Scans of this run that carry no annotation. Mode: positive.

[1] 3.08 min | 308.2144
    (99.066; 0.09)
    (107.086; 0.09)
    (121.015; 0.54)
    (137.008; 0.45)
    (153.003; 0.58)
    (155.020; 0.48)
    (171.012; 1.00)
    (172.021; 0.11)
    (189.024; 0.10)
    (221.102; 0.09)
    (223.120; 0.32)
    (224.117; 0.14)
    (239.111; 0.22)
    (308.215; 0.38)

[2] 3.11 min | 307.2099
    (121.014; 0.15)
    (122.011; 0.06)
    (123.008; 0.04)
    (137.009; 0.41)
    (138.008; 0.05)
    (153.003; 0.13)
    (154.002; 0.05)
    (155.019; 0.18)
    (171.015; 0.39)
    (172.009; 0.05)
    (205.110; 0.04)
    (223.118; 0.18)
    (239.114; 0.11)
    (307.211; 1.00)

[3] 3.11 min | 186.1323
    (75.025; 0.10)
    (77.008; 0.04)
    (93.035; 0.06)
    (127.094; 0.22)
    (128.096; 0.07)
    (135.082; 0.08)
    (141.042; 0.04)
    (145.104; 0.29)
    (149.094; 0.05)
    (163.115; 1.00)
    (164.117; 0.15)
    (181.125; 0.51)
    (182.131; 0.10)
    (186.130; 0.18)

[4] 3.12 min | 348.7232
    (80.055; 0.19)
    (89.060; 1.00)
    (102.068; 0.14)
    (124.081; 0.17)
    (131.069; 0.11)
    (133.086; 0.80)
    (155.099; 0.14)
    (166.090; 0.33)
    (177.111; 0.45)
    (185.098; 0.19)
    (188.101; 0.21)
    (199.128; 0.14)
    (221.138; 0.25)
    (307.210; 0.10)

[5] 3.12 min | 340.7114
    (80.055; 0.20)
    (87.043; 0.04)
    (89.060; 1.00)
    (102.066; 0.13)
    (124.079; 0.21)
    (133.085; 0.89)
    (134.090; 0.04)
    (146.094; 0.07)
    (155.099; 0.30)
    (168.105; 0.06)
    (177.112; 0.37)
    (199.125; 0.08)
    (221.141; 0.10)
    (339.178; 0.08)

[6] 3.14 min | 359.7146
    (89.061; 1.00)
    (133.086; 0.70)
    (144.078; 0.37)
    (166.091; 0.38)
    (177.116; 0.20)
    (180.096; 0.18)
    (188.081; 0.23)
    (188.104; 0.38)
    (196.086; 0.17)
    (199.129; 0.20)
    (210.111; 0.28)
    (337.175; 0.17)
    (351.202; 0.37)
    (351.700; 0.26)

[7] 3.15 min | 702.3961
    (89.060; 0.02)
    (699.411; 0.02)
    (702.397; 1.00)

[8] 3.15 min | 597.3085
    (139.076; 0.04)
    (166.097; 0.06)
    (171.015; 0.03)
    (180.103; 0.07)
    (195.024; 0.03)
    (317.071; 0.04)
    (319.049; 0.04)
    (332.995; 0.03)
    (453.217; 0.05)
    (566.015; 0.03)
    (568.308; 0.05)
    (569.303; 0.03)
    (595.252; 0.04)
    (597.311; 1.00)

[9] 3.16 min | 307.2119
    (120.082; 0.03)
    (121.014; 0.16)
    (137.009; 0.29)
    (153.003; 0.24)
    (155.019; 0.14)
    (171.014; 0.32)
    (172.017; 0.09)
    (198.078; 0.03)
    (205.110; 0.04)
    (223.119; 0.26)
    (224.115; 0.05)
    (239.115; 0.13)
    (289.201; 0.06)
    (307.212; 1.00)

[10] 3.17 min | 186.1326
    (75.027; 0.09)
    (79.021; 0.03)
    (93.038; 0.05)
    (97.046; 0.02)
    (99.064; 0.04)
    (103.060; 0.02)
    (115.056; 0.02)
    (121.066; 0.03)
    (127.091; 0.12)
    (143.090; 0.04)
    (145.104; 0.23)
    (163.116; 1.00)
    (164.120; 0.09)
    (181.125; 0.24)

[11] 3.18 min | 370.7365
    (89.060; 0.90)
    (102.067; 0.12)
    (124.082; 0.20)
    (131.070; 0.13)
    (133.085; 1.00)
    (144.078; 0.26)
    (155.097; 0.24)
    (166.089; 0.27)
    (177.112; 0.97)
    (199.127; 0.24)
    (221.139; 0.38)
    (239.154; 0.12)
    (243.150; 0.11)
    (362.220; 0.26)

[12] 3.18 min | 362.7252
    (80.054; 0.23)
    (89.060; 1.00)
    (90.063; 0.07)
    (102.068; 0.15)
    (111.074; 0.07)
    (124.083; 0.22)
    (133.085; 0.74)
    (146.095; 0.24)
    (155.098; 0.19)
    (164.103; 0.07)
    (177.113; 0.46)
    (178.115; 0.06)
    (179.127; 0.06)
    (221.139; 0.05)

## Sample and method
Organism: Homo sapiens
MS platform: maXis impact HD
Method: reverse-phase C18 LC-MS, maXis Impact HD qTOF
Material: stool (fecal swab)
Extract: 90% ethanol-water
Dataset: American Gut Phase 1 - Metabolomics
MassIVE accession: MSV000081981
